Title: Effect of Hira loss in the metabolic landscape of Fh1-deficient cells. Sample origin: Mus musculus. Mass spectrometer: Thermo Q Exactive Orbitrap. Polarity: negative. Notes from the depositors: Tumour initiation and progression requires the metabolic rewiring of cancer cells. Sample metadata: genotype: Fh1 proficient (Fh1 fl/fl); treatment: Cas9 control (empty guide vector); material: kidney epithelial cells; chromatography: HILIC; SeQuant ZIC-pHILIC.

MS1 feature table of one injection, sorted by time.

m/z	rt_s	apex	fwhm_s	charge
433.094	499	9.1e4	7	-
248.058	499	8.4e4	21	-
293.011	500	2.7e5	23	-
217.037	500	2.5e5	42	-
549.186	500	2.1e5	22	-
205.160	500	1.2e5	48	-
136.992	501	8.5e5	55	-
253.087	501	5.4e5	72	-
232.094	501	3.6e5	31	-
323.080	501	2.6e5	37	-
784.152	501	2.1e5	12	-
140.011	501	1.7e5	32	-
447.100	501	1.7e5	25	-
155.072	501	1.1e5	7	-
141.067	501	1.0e5	27	-
227.104	501	9.2e4	15	-
188.057	503	2.3e5	14	-
307.085	503	1.6e5	25	-
96.009	503	1.4e5	51	-
426.131	503	1.1e5	20	-
125.900	504	2.3e5	9	-
295.008	504	1.2e5	30	-
189.132	504	9.3e4	36	-
85.029	505	7.8e5	8	-
438.985	505	1.7e5	25	-
148.991	505	9.5e4	10	-
463.095	506	1.0e6	20	1
427.127	506	4.1e5	25	-
360.012	506	3.8e5	27	-
462.098	506	3.1e5	18	-
473.240	506	1.9e5	44	-
541.072	506	1.8e5	18	-
178.072	506	1.6e5	16	-
184.109	506	1.3e5	32	-
188.068	506	1.3e5	15	-
270.101	506	1.1e5	28	-
153.017	506	1.0e5	17	-
344.101	506	9.5e4	23	-
418.173	507	3.5e5	48	-
239.023	507	1.4e5	17	-
311.169	507	1.4e5	29	-
601.234	507	1.3e5	28	-
258.099	507	8.6e4	24	-
131.035	508	9.1e5	58	-
78.919	508	4.0e5	41	-
300.113	508	2.4e5	25	-
141.003	508	2.1e5	32	-
172.001	508	1.3e5	45	-
144.039	508	1.3e5	23	-
239.078	508	1.0e5	15	-
110.000	508	9.6e4	30	-
194.083	508	9.5e4	7	-
298.990	508	8.7e4	7	-
174.049	508	8.5e4	10	-
216.060	509	1.7e5	30	-
326.146	509	1.3e5	8	-
406.173	509	1.2e5	29	-
146.083	509	1.2e5	8	-
107.050	509	9.8e4	17	-
167.058	511	8.2e5	163	-
282.034	511	4.3e5	25	-
80.965	511	3.6e5	162	-
273.121	511	3.0e5	16	-
125.900	511	1.7e5	5	-
155.002	511	1.4e5	38	-
309.103	511	1.4e5	16	-
127.051	511	1.3e5	37	-
255.088	511	1.3e5	6	-
344.151	511	1.2e5	23	-
381.103	511	1.0e5	15	-
379.125	511	8.9e4	31	-
522.200	511	8.8e4	21	-
155.083	511	8.6e4	30	-
390.145	512	8.6e5	44	1
96.970	512	8.3e5	12	-
85.029	512	7.2e5	6	-
74.024	512	3.3e5	9	-
164.036	512	2.7e5	61	-
188.093	512	2.0e5	39	-
256.087	512	2.0e5	46	-
353.110	512	1.6e5	27	-
194.119	512	1.4e5	32	-
133.087	512	1.2e5	6	-
368.157	512	1.1e5	6	-
398.183	512	8.6e4	6	-
231.051	512	8.6e4	28	-
445.084	513	9.9e5	35	1
149.046	513	4.7e5	48	-
111.009	513	1.5e5	42	-
308.058	513	1.4e5	31	-
336.131	513	1.1e5	23	-
266.152	513	1.1e5	21	-
317.125	513	1.1e5	14	-
417.189	514	5.9e5	47	-
144.111	514	2.0e5	129	-
330.123	514	1.8e5	21	-
383.115	514	1.8e5	12	-
172.993	514	1.7e5	35	-
449.167	514	1.3e5	30	-
386.120	514	1.1e5	6	-
272.115	514	9.8e4	14	-
419.012	514	9.5e4	66	-
275.078	514	9.1e4	8	-
262.145	514	9.1e4	24	-
223.134	514	8.9e4	34	-
114.028	515	2.1e5	45	-
243.056	515	1.5e5	24	-
120.046	515	1.1e5	24	-
74.025	516	7.4e5	5	-
243.088	516	4.2e5	150	-
282.099	516	2.6e5	89	-
444.087	516	2.3e5	36	-
97.030	516	1.7e5	50	-
211.062	516	1.7e5	46	-
319.071	516	1.4e5	18	-
508.220	516	9.9e4	23	-
300.131	518	7.7e5	17	1
211.084	518	6.7e5	15	-
80.917	518	4.3e5	31	-
549.175	518	3.4e5	25	-
296.114	518	2.4e5	39	-
340.071	518	2.3e5	13	-
418.191	518	1.7e5	17	-
326.125	518	1.4e5	35	-
247.138	518	1.3e5	17	-
127.898	518	1.2e5	7	-
358.137	518	1.2e5	10	-
118.017	518	1.2e5	7	-
385.117	519	5.5e5	25	-
308.116	519	4.3e5	12	-
292.017	519	3.1e5	16	-
245.096	519	2.6e5	9	-
367.087	519	2.5e5	17	-
307.095	519	2.2e5	12	-
72.993	519	2.0e5	52	-
297.048	519	2.0e5	68	-
461.161	519	2.0e5	13	-
325.185	519	1.7e5	27	-
468.154	519	1.6e5	10	-
96.978	519	1.4e5	12	-
586.243	519	1.4e5	8	-
367.137	519	1.3e5	15	-
470.180	519	1.2e5	5	-
566.247	519	1.1e5	8	-
312.146	519	9.7e4	16	-
74.025	520	8.1e5	9	-
259.092	520	7.6e5	13	-
74.530	520	6.5e5	16	-
280.104	520	6.4e5	14	-
178.018	520	1.8e5	5	-
397.117	520	1.4e5	16	-
158.054	520	1.2e5	9	-
261.984	520	1.1e5	52	-
158.044	520	1.1e5	14	-
486.165	521	3.9e5	14	-
274.178	521	2.0e5	14	-
251.166	521	1.6e5	12	-
386.183	521	1.6e5	58	-
322.096	521	1.4e5	12	-
196.029	521	1.4e5	9	-
328.156	521	1.3e5	12	-
271.119	521	1.0e5	17	-
375.155	522	7.4e5	14	1
298.097	522	5.2e5	13	-
91.778	522	4.5e5	32	-
119.048	522	4.0e5	14	-
244.120	522	3.1e5	48	-
200.054	522	2.6e5	14	-
242.104	522	2.2e5	46	-
540.228	522	1.5e5	8	-
225.062	522	1.3e5	7	-
212.055	522	1.3e5	23	-
402.089	522	1.2e5	7	-
327.109	522	1.0e5	22	-
222.062	523	4.1e5	47	-
162.049	523	3.0e5	59	-
195.042	523	1.6e5	7	-
384.120	523	1.6e5	26	-
118.018	523	1.4e5	10	-
231.088	523	1.4e5	27	-
167.054	523	1.2e5	18	-
174.077	523	1.2e5	8	-
385.151	523	9.6e4	15	-
213.186	523	8.9e4	12	-
93.035	524	1.2e6	95	1
376.093	524	2.2e5	15	-
342.135	524	1.7e5	12	-
601.233	524	1.1e5	6	-
83.014	526	2.2e5	45	-
99.009	526	1.9e5	51	-
370.114	526	1.8e5	26	-
177.041	526	1.5e5	24	-
454.242	526	1.2e5	10	-
485.169	526	1.0e5	12	-
87.009	527	9.9e5	20	-
382.105	527	7.1e5	22	-
118.056	527	3.9e5	6	-
277.034	527	3.7e5	36	-
298.129	527	2.9e5	7	-
367.130	527	2.7e5	32	-
